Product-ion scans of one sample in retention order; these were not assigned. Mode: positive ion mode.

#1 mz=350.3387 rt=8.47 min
# LARGE
83.082, 139.111, 247.209, 266.256, 295.149, 335.126

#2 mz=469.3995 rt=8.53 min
# LARGE
105.069, 155.019, 185.885, 195.123, 215.115, 243.291, 250.250, 299.254, 301.245, 334.302, 346.280, 402.384, 432.429, 437.883, 449.426, 455.385, 466.551, 467.328, 467.540
# MEDIUM
83.051, 409.235

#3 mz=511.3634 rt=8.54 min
# LARGE
511.362
# SMALL
101.097, 115.061, 117.091, 126.994, 139.062, 142.027, 175.134, 176.144, 186.124, 227.199, 278.223, 291.219, 312.299, 327.202, 339.297, 342.825, 373.340, 445.310, 471.920, 508.579, 509.338

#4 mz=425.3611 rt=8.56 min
# LARGE
425.359
# MEDIUM
87.044
# SMALL
111.117, 145.105, 147.117, 163.148, 164.986, 185.125, 256.264, 371.239, 383.342, 423.300, 423.347

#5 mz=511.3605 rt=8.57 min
# LARGE
511.367
# MEDIUM
87.047, 117.089, 227.195, 233.179, 256.263, 509.315
# SMALL
81.068, 99.078, 108.089, 115.078, 156.141, 161.131, 212.148, 253.195, 283.283, 284.174, 309.207, 311.164, 421.328, 490.770, 508.596

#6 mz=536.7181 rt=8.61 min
# LARGE
81.030, 117.091, 175.134, 186.126, 233.176, 282.278
# MEDIUM
87.045, 101.096, 118.091, 176.141, 207.179, 215.146, 223.063, 224.072, 244.161, 273.189, 281.296, 299.311, 313.193, 360.235, 371.098, 445.300

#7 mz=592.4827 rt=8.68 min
# LARGE
117.092, 199.169, 227.201, 592.480
# MEDIUM
86.059, 117.056, 175.134, 200.171, 228.206, 233.178, 255.233, 293.208, 310.317
# SMALL
89.060, 145.084, 171.137, 173.152, 199.123, 212.158, 327.333, 339.346, 470.771

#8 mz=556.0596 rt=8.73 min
# LARGE
553.408
# MEDIUM
117.090, 175.133, 554.414
# SMALL
81.032, 87.044, 101.095, 117.068, 146.115, 157.107, 166.129, 173.117, 186.125, 193.201, 205.011, 215.149, 227.210, 233.171, 272.135, 427.441, 487.356, 554.507

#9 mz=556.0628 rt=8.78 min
# LARGE
553.408, 554.411
# MEDIUM
117.090, 175.131
# SMALL
81.031, 87.045, 99.080, 113.098, 118.098, 186.122, 195.807, 215.145, 227.199, 233.177, 244.171, 273.178, 280.273, 291.222, 313.202, 389.255, 430.286, 447.282

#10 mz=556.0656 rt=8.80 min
# LARGE
117.091, 175.133, 186.124, 553.411
# MEDIUM
81.033, 99.079, 108.083, 115.077, 137.112, 157.105, 177.147, 195.802, 215.147, 233.174, 244.167, 273.189, 291.221, 331.217, 389.248, 553.349, 554.412
# SMALL
447.308

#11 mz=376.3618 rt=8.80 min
# LARGE
110.104, 138.094, 138.131, 150.054, 152.108, 162.102, 177.112, 227.173, 227.205, 296.894, 319.298, 357.149

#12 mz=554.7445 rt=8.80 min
# LARGE
117.090, 175.133, 186.126, 215.148, 233.174, 244.168
# MEDIUM
87.042, 108.085, 115.075, 146.120, 156.101, 195.148, 234.179, 273.189, 283.168, 299.305, 373.385
# SMALL
157.124, 173.120, 257.163, 291.224, 429.277

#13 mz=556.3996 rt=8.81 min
# LARGE
117.091, 175.133
# MEDIUM
81.030, 101.099, 186.126, 215.146, 233.175, 244.167, 553.414, 554.411
# SMALL
84.050, 99.081, 118.089, 157.102, 204.153, 227.200, 273.183, 291.210, 309.224, 313.206, 389.250, 430.290

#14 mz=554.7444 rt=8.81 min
# LARGE
81.032, 117.091, 175.133, 186.123, 233.176
# MEDIUM
146.113, 195.147, 215.144, 244.168, 291.220
# SMALL
99.078, 101.099, 157.119, 187.136, 196.143, 210.998, 273.185, 296.255, 331.211, 349.265, 371.245, 505.355

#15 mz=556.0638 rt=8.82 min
# LARGE
117.092, 137.108, 175.132, 186.128, 215.144
# MEDIUM
81.031, 99.079, 108.086, 115.075, 118.092, 155.178, 195.146, 233.168, 257.257, 273.184, 273.212, 313.197, 349.273, 351.752, 389.256, 429.314, 553.407

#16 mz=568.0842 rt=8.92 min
# LARGE
117.091, 175.132, 233.173, 282.281, 310.309, 565.566, 566.572
# MEDIUM
99.079, 281.291, 283.284, 291.218, 299.308, 309.327, 311.316, 327.339
# SMALL
101.091, 115.073, 118.093, 137.109, 146.113, 166.131, 234.190

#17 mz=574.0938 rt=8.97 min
# LARGE
81.031, 117.091, 175.133, 186.122, 215.147, 244.168
# MEDIUM
99.078, 101.092, 108.087, 146.115, 195.805, 233.177, 253.184, 291.210, 311.291, 313.195, 371.240, 571.417, 572.035
# SMALL
291.715, 405.992, 519.920

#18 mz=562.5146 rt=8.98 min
# LARGE
282.280, 310.311
# MEDIUM
299.307, 309.323, 311.317, 327.336
# SMALL
88.044, 99.081, 279.232, 280.238, 281.297, 283.281, 300.308, 328.342, 559.386

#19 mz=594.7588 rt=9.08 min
# LARGE
117.092, 215.146, 233.179, 310.314
# MEDIUM
81.032, 87.045, 146.117, 175.133, 186.123, 227.192, 234.188, 244.170, 262.205, 273.189, 291.219, 306.077, 311.301, 325.306, 327.336, 349.258, 561.009
# SMALL
447.295

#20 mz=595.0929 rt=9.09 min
# LARGE
87.044, 117.090, 175.134, 233.175, 310.312
# MEDIUM
101.100, 108.090, 115.075, 118.091, 175.160, 183.178, 186.122, 215.149, 227.199, 244.170, 251.181, 255.232, 273.190, 313.199, 327.336, 338.339, 371.243

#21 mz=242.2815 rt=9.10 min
# LARGE
242.284
# MEDIUM
85.103
# SMALL
99.115, 183.143, 199.226, 225.072, 228.897

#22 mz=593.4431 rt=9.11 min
# LARGE
117.092, 175.133, 186.125, 233.178, 310.313
# MEDIUM
81.030, 187.147, 204.154, 215.153, 244.167, 247.993, 309.330, 349.259, 447.292
# SMALL
108.084, 137.104, 262.205, 273.216, 291.233, 478.364, 590.334, 591.346

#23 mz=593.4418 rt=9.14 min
# LARGE
117.091, 175.133, 186.126, 215.145, 233.173, 310.310
# MEDIUM
81.029, 99.079, 115.076, 137.111, 146.111, 244.164, 273.180, 273.695, 291.217, 311.309, 331.223, 360.251, 407.312, 434.303, 487.323, 545.371

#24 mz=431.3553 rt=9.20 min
# LARGE
98.984, 431.350
# MEDIUM
167.071
# SMALL
80.972, 89.060, 109.062, 116.990, 139.044, 165.053, 168.074, 181.088, 193.191, 197.019, 205.118, 207.100, 235.061, 267.166, 355.348, 385.335, 429.288, 429.323, 429.359

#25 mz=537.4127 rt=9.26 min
# LARGE
537.414
# MEDIUM
282.280
# SMALL
83.087, 133.088, 160.116, 227.207, 230.112, 233.128, 250.243, 255.227, 256.268, 282.248, 283.287, 299.081, 299.308, 300.315, 310.291, 315.292, 499.263, 504.538, 534.338, 535.311

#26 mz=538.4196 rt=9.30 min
# LARGE
282.281
# MEDIUM
225.050, 281.297, 283.292, 299.314, 538.415
# SMALL
87.044, 115.075, 198.914, 203.128, 214.173, 214.883, 221.136, 233.225, 250.261, 356.069, 386.409, 479.425, 481.209, 499.271, 536.416, 536.563

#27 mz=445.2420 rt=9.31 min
# LARGE
443.332, 445.239
# MEDIUM
81.071, 399.236
# SMALL
162.904, 165.090, 167.147, 175.137, 183.054, 197.223, 243.179, 283.254, 341.191, 345.223, 360.327, 364.981, 400.241, 402.121, 443.405

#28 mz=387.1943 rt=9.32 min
# LARGE
387.197
# MEDIUM
169.080, 185.875, 331.173, 341.196, 385.249
# SMALL
100.111, 283.150, 283.267, 325.049, 342.212, 384.286, 385.133, 385.333

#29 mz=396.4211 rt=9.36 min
# LARGE
396.424
# MEDIUM
141.125, 228.233, 239.157, 295.188, 394.290
# SMALL
115.074, 124.120, 133.086, 134.117, 139.149, 200.202, 208.176, 213.143, 215.942, 256.251, 348.158, 355.112

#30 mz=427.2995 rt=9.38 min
# LARGE
427.304
# MEDIUM
151.148, 385.338
# SMALL
134.087, 152.078, 161.082, 233.081, 269.197, 289.296, 297.068, 316.277, 336.327, 388.677, 425.358, 425.429

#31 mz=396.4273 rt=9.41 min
# LARGE
396.423
# MEDIUM
349.205
# SMALL
90.977, 119.086, 125.098, 133.086, 173.131, 195.117, 258.110, 312.333, 351.123, 378.180, 394.359

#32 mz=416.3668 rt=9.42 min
# LARGE
151.076, 416.364
# MEDIUM
119.085, 150.069, 152.084, 191.106
# SMALL
89.060, 117.091, 123.083, 140.064, 149.096, 176.083, 177.096, 177.146, 177.996, 189.155, 190.912, 191.083, 205.123, 290.253, 413.340, 414.340

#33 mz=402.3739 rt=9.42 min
# LARGE
402.377
# SMALL
84.046, 121.099, 123.118, 129.071, 177.116, 195.121, 257.225, 327.197, 347.332, 388.716, 400.240, 400.305, 400.364

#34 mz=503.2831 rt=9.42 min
# LARGE
457.280, 503.279
# MEDIUM
399.231, 501.310, 501.348
# SMALL
98.990, 189.073, 197.158, 203.137, 208.151, 261.165, 264.145, 270.283, 311.300, 378.287, 431.374, 458.348, 485.349, 487.361, 496.838, 501.428, 501.653

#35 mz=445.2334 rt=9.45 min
# LARGE
443.331, 445.238
# MEDIUM
399.240
# SMALL
107.951, 107.968, 120.088, 127.144, 147.069, 149.025, 149.047, 263.094, 277.046, 341.188, 355.284, 357.193, 361.020, 401.246, 416.958, 442.365

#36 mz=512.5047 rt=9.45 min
# LARGE
158.956, 269.334, 284.266, 494.470, 494.495, 510.398, 512.510
# MEDIUM
245.232, 252.273, 271.287, 283.178, 283.271, 284.292, 287.039, 305.323, 330.762, 331.808, 377.084, 443.424, 468.286, 493.513, 509.261

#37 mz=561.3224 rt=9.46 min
# LARGE
264.273, 282.278, 310.310, 559.382, 561.327
# MEDIUM
124.091, 203.176, 252.269, 309.334, 339.252, 457.292, 526.515, 544.500, 545.507, 559.519
# SMALL
175.137, 184.952, 239.238, 327.341, 357.183, 396.413, 515.312

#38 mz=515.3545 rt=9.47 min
# LARGE
515.356
# SMALL
84.047, 98.984, 136.854, 167.104, 176.960, 177.170, 191.900, 254.218, 267.167, 280.168, 313.205, 336.799, 359.439, 435.358, 477.193, 500.086, 501.434, 512.382, 512.420, 512.506, 513.503

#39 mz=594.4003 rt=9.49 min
# LARGE
117.090, 310.311, 311.315
# MEDIUM
81.030, 121.065, 145.089, 227.089, 233.169, 239.237, 242.085, 283.258, 310.253, 313.276, 382.973, 415.261, 471.411, 557.263, 578.398, 585.605, 591.360, 591.550, 592.415

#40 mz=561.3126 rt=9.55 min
# LARGE
282.281, 310.314, 559.382
# MEDIUM
125.088, 457.279, 506.232, 533.329, 559.272, 559.523
# SMALL
115.030, 124.088, 139.073, 184.075, 283.146, 309.330, 445.257, 531.331, 540.393, 544.510, 558.221, 558.850, 559.122

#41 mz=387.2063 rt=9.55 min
# LARGE
341.186, 385.256, 385.299
# MEDIUM
155.026, 213.225, 258.177, 385.192

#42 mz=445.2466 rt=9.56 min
# LARGE
443.297, 443.335
# MEDIUM
122.885, 143.108, 149.023, 183.063, 186.065, 195.029, 200.070, 261.094, 277.082, 399.227
# SMALL
203.181, 334.802, 343.032, 400.232, 442.286, 443.377

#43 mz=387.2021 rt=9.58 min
# LARGE
387.201
# MEDIUM
385.255
# SMALL
133.102, 163.145, 175.099, 187.158, 249.257, 259.209, 273.218, 284.164, 341.191, 342.198, 343.216, 354.090, 371.200, 371.233, 385.292

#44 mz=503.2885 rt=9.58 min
# LARGE
457.274, 500.318, 501.337, 501.390
# MEDIUM
110.106, 126.023, 167.054, 169.032, 203.141, 219.120, 251.253, 269.002, 288.266, 329.193, 353.239, 415.244, 497.768, 501.294

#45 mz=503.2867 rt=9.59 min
# LARGE
503.283
# MEDIUM
457.290, 458.283, 501.339
# SMALL
84.047, 87.048, 168.083, 184.068, 242.238, 328.820, 365.121, 385.261, 390.226, 443.444, 457.211, 459.293, 465.003, 484.139, 487.286, 496.119, 497.520, 501.287

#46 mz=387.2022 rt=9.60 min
# LARGE
387.198
# MEDIUM
385.256
# SMALL
109.097, 167.031, 247.242, 277.210, 295.119, 339.335, 341.187, 342.211, 343.917, 353.292, 364.406, 385.190, 385.296

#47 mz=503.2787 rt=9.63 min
# LARGE
503.284
# MEDIUM
457.282, 501.363
# SMALL
107.966, 311.293, 335.279, 340.302, 428.229, 458.269, 475.287, 482.330, 500.331, 501.291, 501.321

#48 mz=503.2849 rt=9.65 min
# LARGE
503.281
# MEDIUM
501.355
# SMALL
133.089, 149.008, 169.083, 221.153, 241.103, 308.945, 342.775, 376.330, 397.226, 399.232, 400.258, 405.336, 411.266, 445.341, 457.263, 457.300, 458.255, 473.336, 500.270, 501.452

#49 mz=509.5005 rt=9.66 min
# LARGE
254.249, 282.277
# MEDIUM
89.059, 226.212, 253.264, 253.836, 255.255, 269.149, 272.282, 281.289, 283.282, 299.310, 310.313, 356.860, 506.353, 507.423
# SMALL
130.054, 169.107, 197.081, 257.325, 267.170, 507.199

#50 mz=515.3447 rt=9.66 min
# LARGE
98.986, 109.101, 190.082, 190.902, 265.253, 281.057, 283.267, 284.795, 297.140, 389.263, 397.293, 409.206, 427.255, 457.352, 469.299, 469.348, 498.304, 499.008, 512.379, 513.339, 513.390, 513.513

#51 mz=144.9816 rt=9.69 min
# LARGE
121.965, 131.959, 144.981
# SMALL
121.905, 132.963

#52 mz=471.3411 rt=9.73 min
# LARGE
89.065, 111.078, 167.141, 177.113, 182.220, 184.129, 227.073, 309.086, 326.147, 433.439, 466.958, 468.373, 468.414, 469.232, 469.309
# MEDIUM
423.276, 434.448, 468.258

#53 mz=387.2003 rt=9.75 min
# LARGE
387.196
# MEDIUM
341.190, 385.256
# SMALL
139.149, 182.876, 210.976, 225.034, 279.224, 322.320, 331.223, 342.189, 347.138, 381.675, 385.165, 385.287

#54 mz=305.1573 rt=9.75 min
# LARGE
305.159
# MEDIUM
303.146
# SMALL
90.979, 113.062, 139.113, 161.120, 246.105, 303.110

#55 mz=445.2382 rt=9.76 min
# LARGE
445.238
# MEDIUM
399.243, 443.334
# SMALL
125.978, 133.995, 181.158, 189.097, 211.099, 215.107, 225.043, 260.044, 271.148, 280.066, 297.221, 338.080, 341.187, 400.233, 425.130

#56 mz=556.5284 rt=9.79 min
# LARGE
87.043, 538.515, 553.348, 553.535, 553.850, 554.329, 554.373, 554.422, 554.878, 556.523
# MEDIUM
120.092, 124.089, 204.142, 235.153, 266.287, 335.899, 487.359, 511.332, 539.514, 553.291, 553.404, 554.291

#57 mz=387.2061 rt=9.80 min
# LARGE
341.190, 385.257, 385.292
# MEDIUM
79.057, 109.063, 151.151, 175.098, 191.030, 195.107, 205.196, 219.066, 222.144, 225.054, 283.153, 313.220, 324.964, 343.205, 346.417, 353.243, 385.182

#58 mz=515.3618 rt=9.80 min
# LARGE
515.355
# SMALL
117.095, 122.107, 180.871, 256.265, 267.002, 267.183, 278.817, 283.267, 299.140, 444.437, 457.172, 457.349, 469.318, 499.323, 513.343

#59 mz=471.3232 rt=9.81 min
# LARGE
90.975, 141.165, 207.102, 209.174, 234.167, 256.245, 301.087, 407.036, 434.076, 436.389, 451.355, 451.451, 465.761, 468.782, 469.226, 469.342

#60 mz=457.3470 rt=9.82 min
# LARGE
457.343
# SMALL
119.083, 150.995, 159.116, 193.119, 254.171, 289.133, 332.014, 397.151, 411.273, 415.213, 416.306, 455.206, 455.303, 455.336

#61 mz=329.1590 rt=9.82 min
# LARGE
329.157
# SMALL
131.939, 158.964, 162.905, 169.102, 203.061, 269.125, 310.317, 327.170

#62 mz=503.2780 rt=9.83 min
# LARGE
503.283
# MEDIUM
501.340
# SMALL
168.077, 203.180, 263.032, 265.180, 286.817, 294.316, 319.053, 366.299, 415.222, 432.967, 454.991, 457.275, 458.280, 459.347, 495.834, 500.409, 501.188, 501.386, 501.443, 501.758

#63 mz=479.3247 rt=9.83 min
# LARGE
98.984, 479.323
# MEDIUM
267.169, 268.187, 311.132, 435.364, 477.217
# SMALL
124.933, 133.084, 189.111, 213.142, 237.218, 284.259, 320.262, 321.129, 351.184, 381.261, 465.376, 477.277

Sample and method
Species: Homo sapiens
Acquired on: maXis impact HD
Preparation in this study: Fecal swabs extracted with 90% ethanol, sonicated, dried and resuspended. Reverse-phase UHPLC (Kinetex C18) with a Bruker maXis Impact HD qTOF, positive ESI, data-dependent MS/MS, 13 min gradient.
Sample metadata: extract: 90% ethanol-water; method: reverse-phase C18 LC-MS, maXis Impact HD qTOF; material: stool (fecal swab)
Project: American Gut Phase 1 - Metabolomics
Tags: human, stool, fecal, metabolome
